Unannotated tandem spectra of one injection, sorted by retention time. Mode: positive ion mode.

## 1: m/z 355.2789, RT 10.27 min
strong (>30%): 355.2833
medium (5-30%): 132.9872 140.0057 152.1173 155.0378 160.1103 228.9570 272.9704 273.1165 335.1521 336.1305 339.2394 353.1184 353.2279 353.2677 353.3541
weak (<5%): 337.2263

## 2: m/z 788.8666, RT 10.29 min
strong (>30%): 788.8696
medium (5-30%): 99.0808 115.0772 209.0876 274.1813 476.3068 521.3338 532.7118 534.4150 572.0324 612.4830 625.2104 737.2267 763.5652 784.8062 786.2301 786.2764 787.2249

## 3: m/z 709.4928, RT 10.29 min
strong (>30%): 99.0823 163.1125 166.1272 195.1482 219.1001 263.2000 307.6916 312.2964 351.2126 405.2085 462.8043 497.9712 547.0832 670.9601 671.1346 706.5165 707.4953 709.4872

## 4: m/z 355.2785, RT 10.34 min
strong (>30%): 355.2806
medium (5-30%): 224.9102 253.9667 285.1182 319.1224 341.1973 353.1252 353.1960 353.2674 353.3556
weak (<5%): 111.0645 148.9797

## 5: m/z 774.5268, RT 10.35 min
strong (>30%): 774.5290
medium (5-30%): 157.1265 199.1343 294.8679 312.2569 336.7282 352.2213 430.9368 570.7489 589.0578 612.9369 625.7446 628.0969 718.6725 770.6240 771.5433 771.6406 772.8691

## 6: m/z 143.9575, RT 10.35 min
strong (>30%): 121.9655 131.9610

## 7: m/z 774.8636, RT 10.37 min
strong (>30%): 774.8672
medium (5-30%): 177.1162 195.7990 213.1042 233.1732 252.1574 271.1230 338.8395 380.2662 467.8292 532.3516 560.8845 565.3821 669.4505 760.2595 771.3719 771.5141 771.7833

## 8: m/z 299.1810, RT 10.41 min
strong (>30%): 299.1813
medium (5-30%): 131.0809 138.9579 173.0773 176.0820 218.0152 253.1640
weak (<5%): 132.9892 199.9340 221.9854 238.9044 242.1158 297.1725 297.2474

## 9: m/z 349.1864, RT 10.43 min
strong (>30%): 349.1866
medium (5-30%): 167.0409 200.9737 333.2066 347.1724
weak (<5%): 162.9049 165.0531 233.0163 261.0564 301.0925

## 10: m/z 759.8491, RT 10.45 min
strong (>30%): 759.8499
medium (5-30%): 115.9667 125.0743 347.1526 351.2356 409.2628 454.9675 465.3305 583.4012 611.4103 625.3078 659.9681 670.4397 717.0298 724.9988 739.4971 757.0005 757.6101

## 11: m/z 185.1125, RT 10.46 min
strong (>30%): 143.9600 161.9689 185.1139
medium (5-30%): 84.9440 102.9522 113.9435 114.9571 115.9648 116.9308 117.9761 132.9667 133.9732 145.9555 148.9601 160.9515 163.9685 167.0370 171.9664

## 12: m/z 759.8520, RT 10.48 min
strong (>30%): 759.8549
medium (5-30%): 101.0694 117.0903 132.9934 157.1215 307.7008 336.9766 356.7317 409.9464 451.0918 487.3138 582.3649 660.9593 729.1627 743.9791 757.3758 757.4799 758.1996

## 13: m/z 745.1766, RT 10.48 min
strong (>30%): 745.1819
medium (5-30%): 132.9892 159.1338 193.0851 198.0550 223.0970 286.9570 321.1311 357.1561 363.9118 369.1399 487.1608 528.2909 561.3450 593.6584 700.1127 742.2548 743.0245

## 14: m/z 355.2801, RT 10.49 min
strong (>30%): 355.2813
medium (5-30%): 137.0580 163.0737 284.9877 312.1343 353.2148 353.3520
weak (<5%): 80.9467 145.1004 161.0470 237.0490 313.2005 334.8763 353.1611

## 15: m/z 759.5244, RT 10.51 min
strong (>30%): 759.5167
medium (5-30%): 195.0957 206.1445 215.1448 264.1720 283.1127 291.1159 293.2053 345.9028 392.9586 438.2897 473.9763 701.5096 738.7590 752.2078 757.3417 757.5907 757.8658

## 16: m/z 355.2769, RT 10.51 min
strong (>30%): 355.2813
medium (5-30%): 165.0504 353.2652 353.3487
weak (<5%): 85.1020 129.9881 200.9782 218.9889 275.1602 287.1263 308.0036 313.0132 315.0328 318.2091 339.2203 352.3720 353.1094 353.3203
